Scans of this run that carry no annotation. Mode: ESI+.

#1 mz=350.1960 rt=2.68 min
mass/charge | Rel. Int.
350.196 | 100
332.183 | 2
333.143 | 1
332.154 | 1
305.147 | 1
332.117 | 1
203.113 | 1
304.120 | 1

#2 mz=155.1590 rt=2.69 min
mass/charge | Rel. Int.
155.159 | 100
121.098 | 74
92.060 | 27
91.054 | 15

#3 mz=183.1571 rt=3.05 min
mass/charge | Rel. Int.
165.146 | 100
183.158 | 7
166.032 | 6
123.080 | 4
165.091 | 3

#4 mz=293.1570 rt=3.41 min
mass/charge | Rel. Int.
293.156 | 100
171.120 | 84
172.124 | 6
275.146 | 5
105.033 | 3

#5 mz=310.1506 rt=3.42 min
mass/charge | Rel. Int.
310.150 | 100
292.161 | 2
292.115 | 2
292.189 | 2
264.120 | 1
272.185 | 1
246.113 | 1
274.143 | 1
209.117 | 1
216.123 | 1
265.156 | 1
295.020 | 1
250.107 | 1
292.226 | 1
208.101 | 1
282.131 | 1
86.096 | 1

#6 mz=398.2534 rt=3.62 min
mass/charge | Rel. Int.
252.158 | 100
270.169 | 46
380.241 | 38
380.168 | 15
234.148 | 14
148.112 | 12
118.085 | 8
380.202 | 7
86.096 | 7
363.140 | 6
362.192 | 6
219.076 | 5
362.230 | 5
185.131 | 5
135.079 | 4
354.222 | 4
117.069 | 4
95.084 | 4
100.075 | 4
142.086 | 3
70.065 | 3

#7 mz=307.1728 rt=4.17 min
mass/charge | Rel. Int.
185.136 | 100
307.172 | 70
186.139 | 8

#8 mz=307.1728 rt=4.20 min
mass/charge | Rel. Int.
185.136 | 100
307.172 | 83
186.139 | 8

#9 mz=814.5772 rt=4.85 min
mass/charge | Rel. Int.
814.573 | 100
730.781 | 1
806.370 | 1

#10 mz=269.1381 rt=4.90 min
mass/charge | Rel. Int.
269.135 | 100
251.126 | 94
223.132 | 42
167.070 | 23
233.116 | 12
128.081 | 11
205.122 | 11
241.121 | 10
149.059 | 8
223.148 | 8
209.131 | 7
241.158 | 7
251.079 | 7
127.075 | 7
227.142 | 6
227.106 | 6
139.075 | 5
207.137 | 5
57.070 | 5
223.111 | 5
209.116 | 5
151.038 | 5
197.080 | 4
185.080 | 4
209.095 | 4
191.106 | 4
195.115 | 4
213.126 | 4

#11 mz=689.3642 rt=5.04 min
mass/charge | Rel. Int.
689.362 | 100
190.122 | 26
248.127 | 21
615.361 | 20
220.132 | 12
616.366 | 7
191.126 | 4
249.131 | 3
307.164 | 3
221.136 | 2
617.369 | 1
533.286 | 1

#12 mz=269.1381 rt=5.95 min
mass/charge | Rel. Int.
185.080 | 100
127.075 | 68
167.070 | 36
57.070 | 26
125.059 | 25
127.039 | 18
143.070 | 18
97.064 | 14
197.081 | 13
251.127 | 13
139.075 | 12
223.149 | 9
209.132 | 8
241.158 | 8
260.163 | 7
227.142 | 7
227.106 | 7
223.111 | 6
241.120 | 5
251.144 | 5
223.132 | 5
123.080 | 5
155.070 | 4
211.111 | 4
123.043 | 4
195.116 | 4
233.116 | 4
213.090 | 4

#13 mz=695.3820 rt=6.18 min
mass/charge | Rel. Int.
695.380 | 100
184.072 | 12
156.101 | 6
459.717 | 6
397.796 | 5
535.590 | 5
81.100 | 5
601.286 | 5
248.890 | 5
90.057 | 5
186.111 | 5
427.892 | 5
88.952 | 5
82.041 | 5
109.100 | 5
124.049 | 4

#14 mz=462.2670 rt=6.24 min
mass/charge | Rel. Int.
462.269 | 100
337.251 | 81
319.241 | 30
126.021 | 23
364.236 | 22
208.062 | 17
227.142 | 16
209.132 | 10
241.194 | 10
213.163 | 8
227.178 | 8
444.315 | 8
159.116 | 8
295.243 | 7
199.149 | 6
110.096 | 5
444.199 | 5
145.102 | 4
309.259 | 4
95.085 | 4
211.149 | 4
185.133 | 4
121.101 | 4
109.101 | 3
135.117 | 3
215.180 | 3
147.080 | 3
165.091 | 3

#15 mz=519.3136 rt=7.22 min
mass/charge | Rel. Int.
519.307 | 100
447.291 | 26
501.376 | 6
445.348 | 6
448.294 | 5
444.345 | 3
500.372 | 2
156.101 | 2
475.367 | 1
210.148 | 1
427.338 | 1
266.211 | 1
502.382 | 1

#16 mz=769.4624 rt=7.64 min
mass/charge | Rel. Int.
769.462 | 100
710.443 | 30
709.444 | 20
752.445 | 11
751.447 | 8
356.058 | 7
311.661 | 7
477.840 | 5
615.399 | 5
253.199 | 5
691.425 | 5
419.442 | 5
672.481 | 5
698.200 | 5
158.069 | 5
165.851 | 5
345.926 | 5
375.687 | 5
576.435 | 5
561.591 | 5
154.931 | 4
182.065 | 4
268.146 | 4
94.963 | 4
52.977 | 4
142.182 | 4
350.876 | 4
98.943 | 4

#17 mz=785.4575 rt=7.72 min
mass/charge | Rel. Int.
785.456 | 100
725.434 | 52
726.437 | 38
707.424 | 23
708.427 | 13
767.446 | 12
768.446 | 8
689.411 | 7
690.410 | 6
184.072 | 3
405.270 | 3
672.392 | 3
671.387 | 2
387.260 | 2
156.805 | 2

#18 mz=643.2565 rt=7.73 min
mass/charge | Rel. Int.
367.135 | 100
281.098 | 76
643.250 | 59
385.146 | 55
453.172 | 51
299.109 | 38
471.182 | 32
539.207 | 32
195.062 | 23
557.216 | 21
213.072 | 14
607.412 | 13
95.085 | 4
121.101 | 4

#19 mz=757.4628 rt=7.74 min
mass/charge | Rel. Int.
757.462 | 100
739.448 | 19
697.437 | 17
405.275 | 7
725.426 | 6
679.421 | 6
474.547 | 4
377.392 | 3
709.984 | 3
184.074 | 3
468.736 | 3
94.870 | 3
586.238 | 3
387.263 | 3
718.751 | 3
230.069 | 3
460.008 | 3
119.041 | 3
230.968 | 3
156.153 | 3
87.875 | 3
87.863 | 3
108.137 | 3
75.074 | 3
168.999 | 3
164.027 | 3
338.739 | 3
51.022 | 2

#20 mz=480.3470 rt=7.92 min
mass/charge | Rel. Int.
480.345 | 100
436.356 | 30
437.359 | 11

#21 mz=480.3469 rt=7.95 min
mass/charge | Rel. Int.
480.346 | 100
436.356 | 22
437.359 | 6

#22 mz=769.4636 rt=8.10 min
mass/charge | Rel. Int.
769.462 | 100
709.440 | 35
710.443 | 22
691.431 | 8
751.452 | 7
752.441 | 6
692.428 | 4
674.412 | 2
673.405 | 2
655.397 | 2

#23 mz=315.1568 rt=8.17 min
mass/charge | Rel. Int.
315.156 | 100
186.221 | 2

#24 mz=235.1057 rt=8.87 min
mass/charge | Rel. Int.
235.106 | 100
151.039 | 55
111.053 | 22
152.042 | 2

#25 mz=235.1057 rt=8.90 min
mass/charge | Rel. Int.
235.105 | 100
151.038 | 47
111.053 | 17

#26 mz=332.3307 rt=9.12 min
mass/charge | Rel. Int.
332.332 | 100
136.112 | 32
240.268 | 11
91.054 | 11
137.115 | 3
119.085 | 3
241.271 | 2
212.237 | 1
85.101 | 1
72.080 | 1
71.085 | 1
134.096 | 1

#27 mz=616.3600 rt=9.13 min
mass/charge | Rel. Int.
518.382 | 100
500.372 | 30
616.355 | 21
482.361 | 12
580.338 | 8
598.346 | 7
318.145 | 7
156.101 | 4
408.323 | 4
519.385 | 3
294.206 | 3
266.211 | 3
426.334 | 3

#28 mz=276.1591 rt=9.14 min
mass/charge | Rel. Int.
276.158 | 100
220.096 | 1

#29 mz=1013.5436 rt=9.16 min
mass/charge | Rel. Int.
1013.541 | 100
995.526 | 23
771.417 | 12
597.037 | 4
99.987 | 4
271.111 | 4
503.759 | 4
338.259 | 4
164.023 | 4
405.758 | 4
107.143 | 4
80.990 | 4
73.957 | 3
56.937 | 3
67.025 | 3
71.918 | 3

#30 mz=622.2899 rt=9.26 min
mass/charge | Rel. Int.
524.312 | 100
622.285 | 20
525.314 | 12
506.300 | 9
526.314 | 5
156.101 | 4

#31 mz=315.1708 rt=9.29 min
mass/charge | Rel. Int.
315.171 | 100
170.085 | 75
154.108 | 40
171.089 | 6
186.165 | 3
153.102 | 3
114.961 | 3
155.112 | 3

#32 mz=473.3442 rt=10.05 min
mass/charge | Rel. Int.
473.342 | 100
473.285 | 12

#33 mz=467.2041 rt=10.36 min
mass/charge | Rel. Int.
355.079 | 100
467.203 | 99
311.089 | 52
198.964 | 39
242.954 | 30
356.082 | 11
312.093 | 5

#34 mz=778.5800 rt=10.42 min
mass/charge | Rel. Int.
340.258 | 100
227.175 | 92
184.073 | 91
326.242 | 89
439.326 | 82
453.342 | 45
213.159 | 33
199.180 | 26
86.096 | 20
552.410 | 18
411.331 | 15
185.164 | 10
295.238 | 8
425.347 | 8
281.221 | 6
394.306 | 5
566.425 | 5
524.412 | 5
507.388 | 4

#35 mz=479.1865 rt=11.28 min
mass/charge | Rel. Int.
474.180 | 100
274.121 | 56
451.164 | 46
260.106 | 44
456.169 | 35
261.114 | 32
316.168 | 23
275.129 | 21
191.036 | 19
288.137 | 16
246.090 | 14
479.184 | 14
399.307 | 12
355.086 | 10
247.098 | 8
395.117 | 8
315.161 | 8
341.070 | 8
273.114 | 7
353.069 | 7
469.175 | 7
438.155 | 7
301.002 | 7
339.055 | 6
286.987 | 6
297.008 | 6
219.067 | 5
311.022 | 5

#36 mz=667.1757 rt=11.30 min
mass/charge | Rel. Int.
311.293 | 100
312.297 | 37
520.124 | 15
79.044 | 7
265.173 | 6
410.824 | 5
351.374 | 5
170.145 | 5
76.939 | 5
91.896 | 5
63.912 | 5
97.003 | 5
75.108 | 5
199.914 | 5
402.817 | 5
461.871 | 5

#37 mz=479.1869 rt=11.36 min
mass/charge | Rel. Int.
260.106 | 100
474.180 | 88
274.122 | 76
451.164 | 74
246.091 | 64
316.168 | 39
261.114 | 36
247.099 | 30
191.036 | 28
456.169 | 28
301.003 | 26
339.054 | 25
395.118 | 24
275.129 | 24
327.054 | 21
288.136 | 21
315.160 | 21
282.992 | 20
259.099 | 15
325.039 | 15
341.071 | 14
205.052 | 14
287.132 | 13
315.018 | 13
353.071 | 13
297.009 | 13
273.115 | 12
286.989 | 12

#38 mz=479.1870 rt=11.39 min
mass/charge | Rel. Int.
474.180 | 100
451.164 | 96
260.106 | 72
246.090 | 66
274.122 | 53
456.170 | 37
395.116 | 31
316.167 | 28
261.115 | 26
232.076 | 21
275.129 | 19
327.054 | 18
191.035 | 17
247.098 | 17
301.002 | 17
339.052 | 16
315.161 | 16
325.038 | 15
469.174 | 14
367.087 | 14
287.132 | 14
286.988 | 14
288.138 | 13
282.992 | 11
353.068 | 11
479.185 | 11
315.018 | 11
313.039 | 10

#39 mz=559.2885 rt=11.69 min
mass/charge | Rel. Int.
559.288 | 100
365.301 | 23
142.938 | 3
439.338 | 2
385.176 | 1
217.119 | 1
479.324 | 1

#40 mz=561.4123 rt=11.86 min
mass/charge | Rel. Int.
561.410 | 100
309.130 | 14
310.133 | 2

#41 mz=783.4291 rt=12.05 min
mass/charge | Rel. Int.
555.218 | 100
783.426 | 48
556.221 | 23
270.985 | 11
273.179 | 10
329.026 | 5

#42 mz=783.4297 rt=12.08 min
mass/charge | Rel. Int.
555.219 | 100
783.427 | 45
556.222 | 22
270.985 | 10
273.179 | 9
329.027 | 5

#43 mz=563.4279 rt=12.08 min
mass/charge | Rel. Int.
563.426 | 100
311.146 | 14
312.149 | 3

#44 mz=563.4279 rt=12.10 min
mass/charge | Rel. Int.
563.427 | 100
311.146 | 14
312.149 | 2

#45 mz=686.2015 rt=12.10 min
mass/charge | Rel. Int.
361.025 | 100
359.027 | 87
360.027 | 51
239.094 | 44
91.057 | 43
167.055 | 35
357.067 | 29
355.069 | 28
225.042 | 28
299.060 | 19
241.091 | 16
356.069 | 15
240.094 | 14
301.058 | 14
431.086 | 14
221.083 | 11
285.008 | 10
149.044 | 10
227.040 | 10
420.992 | 10
300.060 | 10
226.042 | 9
114.073 | 8
303.019 | 7
168.054 | 7
418.991 | 7
429.087 | 7
223.064 | 6

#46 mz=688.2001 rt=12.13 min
mass/charge | Rel. Int.
361.025 | 100
362.025 | 44
363.023 | 41
91.057 | 41
357.067 | 33
239.094 | 31
359.028 | 29
360.027 | 29
167.055 | 28
241.091 | 26
301.058 | 22
355.067 | 18
299.061 | 18
225.043 | 16
358.067 | 16
227.038 | 14
240.095 | 14
226.042 | 14
356.068 | 14
169.052 | 13
359.066 | 13
223.063 | 12
287.008 | 11
225.061 | 11
300.062 | 11
375.078 | 10
431.087 | 10
149.045 | 10

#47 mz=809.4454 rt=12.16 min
mass/charge | Rel. Int.
555.219 | 100
809.441 | 72
581.234 | 52
270.984 | 17
329.025 | 9
299.194 | 8
273.179 | 7
582.231 | 4
556.219 | 4
288.996 | 3

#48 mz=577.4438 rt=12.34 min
mass/charge | Rel. Int.
577.442 | 100
325.161 | 15
326.164 | 2

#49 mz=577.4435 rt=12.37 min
mass/charge | Rel. Int.
577.442 | 100
325.161 | 15
326.164 | 2
320.225 | 1
338.235 | 1
405.225 | 1

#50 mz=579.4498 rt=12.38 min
mass/charge | Rel. Int.
579.446 | 100
327.076 | 36
453.217 | 18
321.229 | 17
320.226 | 15
114.933 | 6
326.163 | 6
135.044 | 6
283.010 | 6
339.240 | 6
444.348 | 6
153.062 | 6
473.233 | 6
122.147 | 6
113.920 | 6
68.906 | 5
71.960 | 5
139.911 | 5
338.232 | 5
156.838 | 5
171.207 | 5
488.384 | 5

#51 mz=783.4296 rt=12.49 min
mass/charge | Rel. Int.
555.218 | 100
783.426 | 47
556.222 | 12
270.985 | 10
273.179 | 8
329.026 | 5

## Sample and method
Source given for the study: environmental samples
MS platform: LTQ Orbitrap Elite
Method: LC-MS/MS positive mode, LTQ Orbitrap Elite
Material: seawater or river water
Extract: PPL solid-phase extraction
Setting: surf zone
Latitude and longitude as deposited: 32.87 N, 117.26 W
Project: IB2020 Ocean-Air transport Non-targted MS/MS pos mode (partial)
